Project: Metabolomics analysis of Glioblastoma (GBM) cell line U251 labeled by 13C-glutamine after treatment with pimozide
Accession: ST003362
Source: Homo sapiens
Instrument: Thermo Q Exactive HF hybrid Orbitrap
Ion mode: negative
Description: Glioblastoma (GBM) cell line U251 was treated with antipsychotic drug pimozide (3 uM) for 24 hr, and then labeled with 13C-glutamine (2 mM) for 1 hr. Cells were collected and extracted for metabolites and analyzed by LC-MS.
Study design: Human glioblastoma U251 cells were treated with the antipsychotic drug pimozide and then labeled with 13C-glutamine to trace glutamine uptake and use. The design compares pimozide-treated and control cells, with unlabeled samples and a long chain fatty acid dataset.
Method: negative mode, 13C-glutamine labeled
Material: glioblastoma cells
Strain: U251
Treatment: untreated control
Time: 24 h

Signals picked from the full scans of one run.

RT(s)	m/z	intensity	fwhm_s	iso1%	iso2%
489	300.001	5.2e5	3	5	-
492	442.017	3.3e5	4	12	-
493	402.011	2.8e5	5	13	-
494	86.008	1.8e5	27	-	-
495	308.978	4.5e5	4	6	2
504	360.970	1.0e6	4	7	3
504	376.944	1.6e5	4	-	-
505	368.999	6.0e5	4	-	-
506	136.863	1.6e5	32	-	-
507	399.009	1.7e5	4	-	-
509	482.961	1.0e6	33	12	-
509	527.969	4.7e5	28	-	-
509	132.868	4.1e5	32	-	-
509	504.942	1.7e5	25	-	-
509	134.865	4.1e5	32	-	-
516	119.035	1.6e5	98	-	-
516	213.086	7.0e5	4	8	-
516	264.951	5.0e5	4	5	-
516	232.924	2.8e5	24	-	-
521	236.065	1.6e5	5	-	-
522	222.049	7.6e5	5	-	-
522	309.131	2.5e5	3	-	-
522	155.059	1.8e5	5	-	-
522	93.046	1.6e5	5	-	-
522	328.027	4.2e5	5	-	-
523	60.016	2.1e5	82	-	-
524	388.944	2.3e5	6	-	-
524	87.009	2.5e5	310	-	-
524	131.083	9.1e5	5	5	-
524	241.092	8.2e5	4	7	-
528	485.198	3.2e5	4	22	7
529	323.146	1.8e5	4	-	-
533	418.955	1.6e5	4	-	-
544	132.868	4.9e5	19	-	-
545	136.863	1.7e5	19	-	-
546	134.865	4.7e5	19	-	-
546	286.912	4.1e5	19	-	-
546	288.908	2.1e5	19	-	-
546	210.931	8.4e5	20	-	-
546	209.934	1.7e5	19	-	-
546	224.989	7.7e5	17	-	-
546	244.996	2.3e5	2	15	-
546	558.900	4.3e5	1	14	-
546	262.962	2.7e5	1	12	18
546	297.027	2.1e5	2	17	-
546	103.004	2.0e5	1	-	-
546	182.989	2.0e5	2	-	-
547	195.033	1.5e6	1	20	2
547	567.915	8.4e5	1	20	12
547	306.076	6.0e5	1	12	3
547	260.966	4.5e5	1	-	-
547	283.454	3.6e5	1	22	-
547	174.041	3.5e5	1	8	-
547	618.922	3.4e5	1	16	-
547	194.030	2.8e5	1	-	-
547	326.940	2.0e5	1	21	-
547	111.009	1.9e5	1	-	-
547	547.956	1.8e5	1	-	-
547	165.019	7.4e5	2	-	-
547	133.014	6.0e5	1	6	8
547	137.028	3.2e5	1	-	-
547	267.016	3.2e5	2	18	-
547	115.004	2.8e5	1	-	-
547	532.443	2.6e5	3	11	-
547	477.566	2.0e5	1	39	-
547	147.030	4.3e5	2	6	-
547	134.047	3.5e5	2	4	-
547	227.985	3.4e5	2	-	-
547	326.110	1.8e5	1	15	-
547	664.118	1.7e5	1	24	-
547	312.095	1.1e6	1	14	3
547	299.022	3.8e5	2	18	12
547	356.993	2.9e5	2	-	-
547	216.087	1.0e6	3	9	-
547	175.061	3.2e5	2	9	-
547	129.019	2.5e5	7	-	-
547	329.085	2.4e5	2	14	-
547	173.045	2.0e5	12	-	-
547	144.030	1.6e5	3	-	-
547	161.046	2.1e5	3	-	-
547	117.019	4.7e5	5	5	-
548	209.934	1.7e5	15	-	-
548	302.966	5.8e5	57	18	-
548	286.911	4.5e5	56	-	-
548	117.056	2.7e5	6	-	-
549	282.084	1.2e6	2	12	2
549	267.073	6.6e5	2	12	2
559	292.070	9.4e5	2	12	31
560	256.093	1.6e5	3	-	-
561	245.114	2.1e5	3	13	-
563	172.958	1.5e6	13	-	-
563	195.013	5.2e5	73	-	-
563	96.976	3.2e5	56	-	-
563	190.018	2.1e5	9	-	-
563	173.957	1.7e5	10	-	-
563	338.036	4.2e5	5	17	23
563	232.924	3.0e5	53	-	-
563	246.074	2.9e5	5	-	-
563	154.947	2.7e5	11	-	-
563	232.059	1.2e6	5	11	-
563	147.045	4.1e5	5	8	-
563	260.059	3.4e5	4	-	-
563	156.998	2.4e5	50	-	-
563	262.055	1.9e5	4	-	-
563	248.033	1.8e5	4	-	-
563	142.982	6.8e5	56	-	-
567	309.112	2.3e5	3	13	-
568	155.002	7.4e5	301	-	-
571	131.035	1.5e6	8	-	-
571	481.976	4.5e5	42	-	-
576	382.550	2.8e5	8	12	-
578	191.082	2.0e5	5	12	-
582	288.908	2.7e5	39	-	-
583	210.931	9.2e5	56	-	-
584	277.059	3.7e5	3	12	35
590	134.865	4.6e5	78	-	-
591	170.014	1.8e5	40	-	-
591	150.011	2.9e5	58	-	-
591	132.868	4.6e5	78	-	-
591	176.949	2.8e5	54	-	-
592	136.863	1.8e5	78	-	-
594	304.962	5.2e5	57	-	-
595	132.953	2.1e5	41	-	-
596	278.114	1.6e5	3	16	-
596	306.958	3.3e5	41	-	-
596	150.007	4.0e5	57	-	-
599	212.927	3.1e5	37	-	-
600	246.990	1.9e5	49	-	-
601	157.872	1.7e5	31	-	-
601	308.953	1.7e5	30	-	-
601	144.978	6.6e5	102	-	-
601	172.012	1.6e5	2	-	-
602	155.874	2.2e5	32	-	-
604	392.068	6.8e5	2	21	32
605	286.090	1.1e6	5	-	-
605	281.099	8.4e5	6	10	-
605	300.106	4.1e5	4	-	-
605	388.143	2.3e5	4	-	-
605	460.198	1.9e5	3	-	-
605	61.017	2.3e5	141	-	-
605	318.082	1.9e5	5	-	-
606	459.195	9.4e5	3	-	-
606	146.082	5.9e5	4	-	-
606	351.110	1.7e5	5	-	-
606	88.040	3.5e5	5	-	-
606	220.108	9.5e5	5	9	-
606	370.136	2.8e5	4	-	-
606	428.085	1.8e5	5	28	-
606	302.064	1.7e5	4	-	-
606	60.016	4.1e5	89	-	-
606	316.084	1.7e5	5	-	-
607	521.982	3.4e5	73	-	-
607	408.078	2.7e5	5	-	-
609	172.013	1.6e5	5	-	-
610	230.976	2.6e5	93	-	-
610	248.986	3.9e5	47	-	-
611	246.990	1.8e5	51	-	-
611	306.958	3.4e5	47	-	-
614	132.953	2.0e5	42	-	-
614	212.927	3.1e5	47	-	-
614	308.953	1.8e5	44	-	-
614	176.949	2.6e5	45	-	-
615	204.087	2.5e5	4	-	-
615	157.872	1.8e5	41	-	-
615	173.006	1.8e5	76	-	-
615	211.041	7.0e5	51	10	-
615	100.968	2.2e5	89	-	-
617	232.924	2.0e5	49	-	-
620	170.014	1.9e5	53	-	-
625	172.012	1.7e5	1	-	-
631	217.003	4.8e5	64	-	-
631	176.039	3.9e5	5	-	-
632	145.051	8.5e5	6	6	-
636	174.956	8.8e5	70	-	-
636	72.993	2.9e5	144	-	-
638	172.009	2.2e5	76	-	-
642	155.874	2.4e5	40	-	-
646	187.061	2.2e5	6	-	-
647	157.050	2.2e5	8	-	-
649	228.980	1.3e6	51	-	-
649	299.022	6.3e5	54	-	-
649	259.130	1.9e5	4	14	-
649	271.069	2.4e5	3	14	-
650	304.962	5.4e5	48	-	-
650	302.966	6.0e5	49	-	-
651	332.059	2.7e5	3	-	-
651	342.087	1.7e5	4	16	-
652	60.016	3.9e5	14	-	-
654	181.051	2.6e5	4	12	-
655	286.911	4.7e5	48	-	-
655	288.908	2.9e5	48	-	-
655	210.931	9.4e5	52	-	-
657	209.934	1.9e5	54	-	-
662	86.008	1.7e5	15	-	-
662	254.997	1.7e5	45	-	-
663	189.007	9.1e5	52	-	-
664	202.027	3.1e5	54	-	-
664	203.022	2.5e5	52	-	-
665	174.992	9.2e5	52	-	-
665	259.130	2.3e5	4	14	-
667	130.957	2.8e5	69	-	-
667	144.999	2.6e5	50	-	-
668	160.976	2.9e5	50	-	-
668	61.988	1.5e6	124	-	-
670	60.016	3.9e5	42	-	-
670	168.836	3.2e5	76	-	-
670	169.995	2.0e5	46	21	-
670	129.005	1.6e5	47	-	-
671	215.092	1.6e5	7	16	-
674	170.833	4.7e5	76	-	-
675	129.056	1.2e6	11	7	-
677	174.828	1.7e5	76	-	-
688	189.077	2.1e5	3	-	-
690	172.831	3.4e5	76	-	-
699	60.016	4.0e5	2	-	-
703	60.016	3.6e5	3	-	-
707	171.066	1.7e5	7	7	-
711	129.056	1.3e6	11	7	-
718	218.103	4.4e5	3	13	-
724	207.033	2.2e5	23	13	-
727	226.994	1.6e5	14	-	-
728	218.103	5.7e5	3	10	-
730	159.066	7.5e5	8	8	-
732	286.912	2.3e5	35	-	-
735	244.996	2.7e5	6	-	-
735	148.011	2.7e5	15	-	-
735	171.066	1.9e5	9	-	-
735	193.017	7.3e5	290	-	-
735	304.962	3.6e5	30	-	-
735	207.049	9.9e5	4	9	-
735	195.013	7.8e5	7	7	-
735	148.016	2.1e5	31	-	-
736	187.043	6.9e5	6	8	-
736	356.993	8.2e5	5	25	-
736	224.989	7.2e5	106	-	-
736	267.016	6.9e5	4	15	-
736	279.016	5.1e5	5	15	-
736	227.985	4.3e5	6	-	-
736	397.025	1.9e5	4	28	29
736	337.058	1.9e5	4	19	-
736	297.027	9.7e5	6	-	-
736	150.007	5.5e5	26	-	-
737	228.980	1.3e6	41	-	-
737	269.012	2.2e5	43	-	-
741	208.935	1.0e6	6	-	-
741	210.931	5.6e5	6	-	-
741	302.966	4.1e5	41	-	-
741	286.912	1.8e5	5	19	59
741	155.874	2.0e5	6	-	-
744	260.966	4.8e5	6	-	-
745	246.990	1.8e5	33	-	-
745	262.962	3.1e5	6	-	-
745	397.025	2.1e5	10	-	-
745	357.994	1.8e5	9	-	-
745	147.030	1.6e5	7	-	-
745	339.054	3.5e5	41	22	-
745	191.020	1.8e5	4	-	-
745	358.990	2.5e5	19	22	13
751	201.077	1.6e5	6	-	-
753	144.992	1.7e5	30	-	-
753	248.987	2.0e5	44	-	-
755	211.041	5.7e5	43	9	-
755	157.872	2.7e5	19	-	-
755	248.973	3.5e5	5	-	-
756	155.874	3.5e5	19	-	-
757	60.016	4.3e5	67	-	-
758	75.009	4.8e5	367	-	-
758	61.017	2.4e5	74	-	-
765	113.003	1.6e5	28	-	-
766	182.989	4.2e5	55	-	-
773	252.088	1.4e6	3	13	-
774	215.092	3.1e5	7	12	-
775	197.808	3.0e5	30	-	-
775	195.811	2.3e5	31	-	-
776	187.861	1.8e5	32	-	-
776	204.944	2.0e5	41	-	-
778	290.903	1.6e5	43	-	-
780	233.048	2.1e5	66	-	-
780	184.985	1.9e5	52	-	-
781	159.066	3.1e5	4	-	-
786	158.847	3.2e5	69	-	-
787	164.836	1.5e6	71	-	-
787	166.833	1.6e5	65	-	-
788	132.953	1.7e5	78	-	-
788	86.008	1.9e5	45	-	-
788	210.877	1.8e5	31	-	-
790	144.978	3.3e5	85	-	-
797	222.090	1.7e5	3	11	34
797	185.082	1.6e5	6	-	-
798	254.049	4.6e5	3	13	4
802	159.066	1.3e6	4	8	1
804	91.004	1.0e6	335	-	-
804	215.092	2.8e5	3	10	-
808	115.076	6.3e5	4	-	-
811	210.049	1.8e5	4	7	-
812	182.010	4.4e5	7	7	-
815	243.087	2.1e5	3	-	-
819	202.108	2.3e5	3	9	-
821	116.929	2.5e5	53	-	-
822	274.112	1.8e5	3	19	-
827	255.822	4.3e5	46	-	-
827	257.819	4.3e5	46	-	-
827	202.109	2.6e5	3	10	-
828	261.070	2.7e5	8	15	4
828	183.066	7.1e5	3	10	-
829	154.015	2.3e5	4	-	-
833	171.066	2.5e5	4	10	-
834	223.025	1.6e5	3	12	-
836	455.124	5.9e5	3	23	7
836	460.141	1.6e5	3	16	-
843	455.124	5.6e5	3	-	-
844	179.035	2.9e5	5	10	-
848	487.305	1.9e5	3	27	34
849	221.082	1.7e5	3	-	-
855	190.929	2.8e5	175	-	-
855	119.053	1.7e5	9	-	-
858	173.082	4.0e5	3	9	-
858	171.066	9.0e5	7	9	-
868	236.093	2.9e5	3	13	-
876	207.066	2.0e5	3	14	-
884	259.001	2.2e5	184	-	-
884	178.978	3.1e5	130	-	-
888	200.129	3.8e5	3	-	-
889	182.010	7.8e5	7	7	-
891	229.108	1.6e5	3	13	-
893	173.082	5.9e5	6	9	-
893	261.134	1.6e5	3	14	-
895	199.098	2.0e5	10	-	-
896	353.049	1.0e6	6	22	5
896	573.271	5.0e5	3	30	10
906	136.863	1.0e6	40	-	-
907	237.077	1.9e5	3	13	-
912	121.030	4.2e5	9	8	-
916	237.077	6.3e5	4	-	-
926	249.032	4.8e5	9	-	-
926	255.087	2.5e5	5	14	-
931	160.842	3.3e5	38	3	98
934	171.103	3.2e5	7	10	-
935	93.035	1.7e5	4	-	-
936	237.077	1.6e5	3	13	-
937	256.155	2.8e5	3	14	-
937	145.087	3.7e5	7	8	-
938	227.092	6.0e5	3	12	-
942	173.082	2.3e5	3	8	-
942	185.082	1.6e5	3	-	-
944	138.020	3.6e5	20	7	-
944	231.124	1.7e5	3	14	-
947	166.015	6.5e5	3	11	-
947	213.056	2.6e5	3	15	-
947	288.127	2.4e5	4	23	3
947	237.077	1.7e5	3	15	-
949	273.016	1.6e5	93	-	-
952	257.103	1.9e5	3	14	-
957	276.992	3.8e5	55	7	-
957	291.007	4.1e5	66	-	-
961	243.124	1.9e5	5	15	-
962	245.139	1.8e5	5	14	-
966	329.190	1.8e5	4	18	-
967	506.690	1.9e5	3	54	-
970	211.000	2.4e5	55	-	-
975	159.103	2.0e5	5	10	-
978	86.008	2.2e5	340	-	-
982	257.139	1.7e5	5	15	-
987	239.092	2.2e5	5	14	-
995	308.998	5.3e5	47	9	-
996	245.002	1.7e5	42	8	-
997	239.092	2.1e5	7	13	-
1001	257.139	2.7e5	3	14	-
1004	323.013	3.1e5	65	-	-
1007	168.103	2.7e5	3	10	-
1008	183.005	3.9e5	7	-	-
1008	231.006	3.6e5	29	-	-
1008	170.988	2.1e5	27	-	-
1008	215.129	1.7e5	7	12	-
1010	159.103	2.1e5	4	-	-
1011	228.991	8.1e5	28	-	-
1011	293.006	2.2e5	29	9	-
1011	294.982	1.9e5	28	-	-
1013	208.984	2.4e5	25	-	-
1013	152.997	1.7e5	22	-	-
1013	247.001	1.0e6	26	-	-
1013	211.098	8.0e5	4	12	2
1013	176.998	3.5e5	25	-	-
1013	239.092	2.2e5	4	-	-
1020	215.129	8.3e5	3	11	-
1029	152.035	2.4e5	8	-	-
1029	223.098	1.9e5	3	13	-
1029	355.021	3.1e5	46	11	-
1029	232.985	1.8e5	16	-	-
1029	341.004	4.8e5	39	-	-
1029	310.163	4.4e5	3	17	-
1029	205.009	1.6e5	23	-	-
1029	278.153	3.4e5	3	14	33
1029	351.009	1.6e5	64	-	-
1030	289.010	1.6e5	33	-	-
1030	173.118	2.8e5	3	10	-
1030	241.010	2.1e5	27	-	-
1032	326.988	3.0e5	36	-	-
1033	357.061	4.4e5	3	19	-
1034	269.082	1.8e5	3	20	-
